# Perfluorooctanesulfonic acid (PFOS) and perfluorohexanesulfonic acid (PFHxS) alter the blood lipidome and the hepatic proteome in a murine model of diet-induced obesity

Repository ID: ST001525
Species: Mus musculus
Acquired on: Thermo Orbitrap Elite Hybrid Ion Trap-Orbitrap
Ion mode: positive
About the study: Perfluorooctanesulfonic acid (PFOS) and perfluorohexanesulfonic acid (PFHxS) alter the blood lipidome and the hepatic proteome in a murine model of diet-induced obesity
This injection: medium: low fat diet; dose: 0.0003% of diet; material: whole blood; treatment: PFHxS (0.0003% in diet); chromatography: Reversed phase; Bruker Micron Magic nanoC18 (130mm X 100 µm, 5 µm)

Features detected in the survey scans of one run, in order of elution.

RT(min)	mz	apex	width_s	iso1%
45.11	429.517	3.1e3	64	-
45.11	355.506	2.6e3	104	-
45.11	1096.257	2.0e3	162	-
45.11	1221.343	1.8e3	23	-
45.18	429.495	4.4e3	27	-
45.18	778.211	3.9e3	42	-
45.18	683.006	3.4e3	114	-
45.18	355.397	3.4e3	44	-
45.18	428.495	3.0e3	27	-
45.18	429.598	2.8e3	74	-
45.18	354.668	2.8e3	19	-
45.18	354.623	2.6e3	23	-
45.18	429.484	2.4e3	60	-
45.18	1057.294	2.4e3	40	-
45.18	519.524	2.2e3	44	-
45.18	355.542	2.0e3	59	-
45.18	429.472	1.6e3	25	-
45.25	354.611	2.4e3	103	-
45.28	429.440	5.8e3	52	44
45.28	428.575	4.6e3	43	-
45.28	428.535	3.6e3	15	-
45.28	354.683	3.5e3	27	-
45.28	429.648	2.8e3	19	-
45.28	355.561	2.8e3	23	-
45.28	428.478	2.8e3	82	-
45.28	429.551	2.6e3	55	-
45.28	355.492	2.0e3	15	-
45.43	355.333	4.0e3	74	-
45.43	429.629	3.7e3	47	-
45.43	429.534	3.4e3	64	-
45.43	354.798	2.6e3	33	-
45.50	463.131	1.4e4	39	-
45.50	1021.237	1.2e4	60	-
45.50	562.143	9.0e3	25	46
45.50	565.052	8.8e3	25	-
45.50	428.735	5.5e3	44	-
45.50	656.139	5.0e3	47	-
45.50	429.479	4.1e3	52	-
45.50	428.507	3.7e3	51	-
45.50	354.804	3.6e3	51	-
45.50	609.988	3.5e3	77	-
45.50	428.485	3.2e3	21	-
45.50	428.699	3.1e3	25	-
45.50	384.042	3.0e3	43	-
45.50	428.719	2.9e3	47	-
45.50	772.583	2.8e3	99	-
45.50	355.346	2.7e3	56	-
45.50	354.617	2.6e3	39	-
45.50	428.633	2.5e3	64	-
45.50	376.259	2.5e3	60	-
45.50	429.502	2.3e3	35	-
45.50	535.006	2.2e3	68	-
45.50	428.671	2.2e3	64	-
45.56	654.123	1.1e4	25	-
45.56	576.158	1.0e4	25	49
45.56	655.120	8.8e3	25	55
45.56	535.969	6.3e3	45	-
45.56	428.605	5.0e3	31	-
45.56	485.129	4.9e3	33	-
45.56	605.549	4.3e3	25	-
45.56	429.455	4.2e3	43	31
45.56	718.572	4.1e3	77	-
45.56	429.465	4.0e3	21	-
45.56	355.435	3.6e3	33	-
45.56	538.144	3.6e3	25	-
45.56	383.101	3.3e3	81	-
45.56	429.555	3.3e3	43	-
45.56	428.459	3.3e3	16	-
45.56	429.529	3.0e3	29	-
45.56	375.102	3.0e3	52	-
45.56	477.036	3.0e3	39	-
45.56	1264.322	3.0e3	39	-
45.56	443.068	2.8e3	105	-
45.56	442.011	2.8e3	64	-
45.56	460.987	2.7e3	93	-
45.56	354.792	2.7e3	23	-
45.56	384.987	2.6e3	39	-
45.56	355.548	2.6e3	33	-
45.56	354.603	2.5e3	35	-
45.56	367.336	2.5e3	29	-
45.56	610.985	2.4e3	125	-
45.56	355.468	2.4e3	96	-
45.56	789.618	2.3e3	24	-
45.56	355.612	2.1e3	25	-
45.56	354.625	2.0e3	41	-
45.56	1025.214	1.9e3	35	-
45.56	802.160	1.7e3	35	-
45.63	428.750	4.4e3	29	-
45.63	354.815	3.3e3	29	-
45.63	429.426	3.3e3	29	-
45.63	405.960	2.7e3	41	-
45.63	413.267	2.4e3	21	-
45.63	355.322	2.4e3	40	-
45.63	641.070	2.3e3	35	-
45.63	443.140	2.3e3	32	-
45.70	427.925	7.8e3	64	28
45.70	354.195	4.7e3	57	-
45.70	411.133	4.2e3	93	-
45.70	429.509	3.0e3	51	-
45.70	429.732	2.7e3	21	-
45.77	429.659	2.4e3	49	-
45.90	428.741	5.3e3	68	-
46.03	760.198	9.8e3	24	-
46.03	988.211	8.8e3	25	85
46.03	1076.302	8.8e3	24	-
46.03	982.274	7.4e3	33	-
46.03	571.184	7.2e3	45	-
46.03	429.495	6.4e3	16	-
46.03	428.596	5.7e3	41	-
46.03	429.677	5.7e3	24	-
46.03	430.388	5.3e3	16	-
46.03	536.164	4.6e3	21	-
46.03	1229.297	4.6e3	33	-
46.03	476.039	4.6e3	53	-
46.03	508.083	4.4e3	45	-
46.03	354.699	4.0e3	45	-
46.03	429.448	3.7e3	45	-
46.03	429.606	3.6e3	49	-
46.03	429.545	3.3e3	45	-
46.03	355.489	3.1e3	77	-
46.03	429.744	3.0e3	61	-
46.03	762.197	3.0e3	21	-
46.17	799.180	1.5e4	24	67
46.17	1147.325	1.1e4	37	74
46.17	693.115	1.0e4	25	64
46.17	677.173	9.9e3	29	61
46.17	1060.250	9.1e3	25	89
46.17	639.070	8.9e3	29	-
46.17	906.256	8.5e3	33	88
46.17	1146.322	8.2e3	29	-
46.17	713.089	7.8e3	29	-
46.17	1059.249	7.7e3	37	-
46.17	982.253	7.7e3	17	78
46.17	827.191	7.4e3	33	75
46.17	1221.342	7.4e3	33	80
46.17	566.053	7.2e3	33	-
46.17	713.108	7.1e3	25	-
46.17	721.200	6.7e3	25	-
46.17	765.154	6.5e3	29	67
46.17	987.209	5.8e3	25	-
46.17	853.227	5.7e3	25	-
46.17	945.197	5.4e3	25	88
46.17	768.134	5.3e3	29	-
46.17	1220.342	5.3e3	37	-
46.17	428.648	5.2e3	41	-
46.17	656.138	5.0e3	33	-
46.17	712.232	4.9e3	21	-
46.17	428.532	4.9e3	37	-
46.17	966.295	4.6e3	29	-
46.17	788.108	4.4e3	25	-
46.17	577.088	4.3e3	29	-
46.17	802.179	4.2e3	24	-
46.17	531.101	4.2e3	17	-
46.17	523.132	3.6e3	28	-
46.17	355.597	3.6e3	56	-
46.17	354.640	3.2e3	36	-
46.17	471.135	3.0e3	53	-
46.17	429.760	2.7e3	53	-
46.24	693.152	1.3e4	29	38
46.24	427.922	1.3e4	33	-
46.24	414.064	1.2e4	29	-
46.24	716.226	1.2e4	21	52
46.24	687.182	1.2e4	20	-
46.24	713.161	1.1e4	21	-
46.24	565.052	1.1e4	29	-
46.24	1083.380	9.8e3	21	91
46.24	1225.297	9.6e3	25	113
46.24	980.274	9.2e3	25	81
46.24	730.242	8.8e3	21	-
46.24	686.436	8.1e3	33	-
46.24	354.192	7.7e3	65	-
46.24	1228.297	6.8e3	25	-
46.24	731.243	6.6e3	21	-
46.24	428.517	6.6e3	29	-
46.24	801.160	6.2e3	37	-
46.24	852.226	6.0e3	13	-
46.24	429.457	5.3e3	20	-
46.24	429.503	5.1e3	21	-
46.24	743.238	5.0e3	21	-
46.24	432.266	4.9e3	54	-
46.24	428.688	4.7e3	45	-
46.24	429.692	4.4e3	37	-
46.24	391.284	4.0e3	33	-
46.24	429.471	3.7e3	29	-
46.24	1337.342	3.5e3	29	-
46.24	419.037	3.5e3	48	-
46.24	429.779	3.3e3	37	-
46.24	428.401	3.3e3	37	-
46.38	414.270	5.8e3	33	-
46.45	354.806	3.9e3	49	-
46.45	429.619	3.1e3	24	-
46.45	393.297	1.9e3	24	-
46.51	428.434	2.1e3	41	-
46.51	355.461	2.0e3	20	-
46.58	429.579	6.7e3	24	-
46.58	354.696	3.3e3	24	-
46.58	355.437	2.8e3	20	-
46.58	354.709	2.8e3	24	-
46.65	354.347	2.3e3	15	-
46.77	693.115	1.0e4	20	68
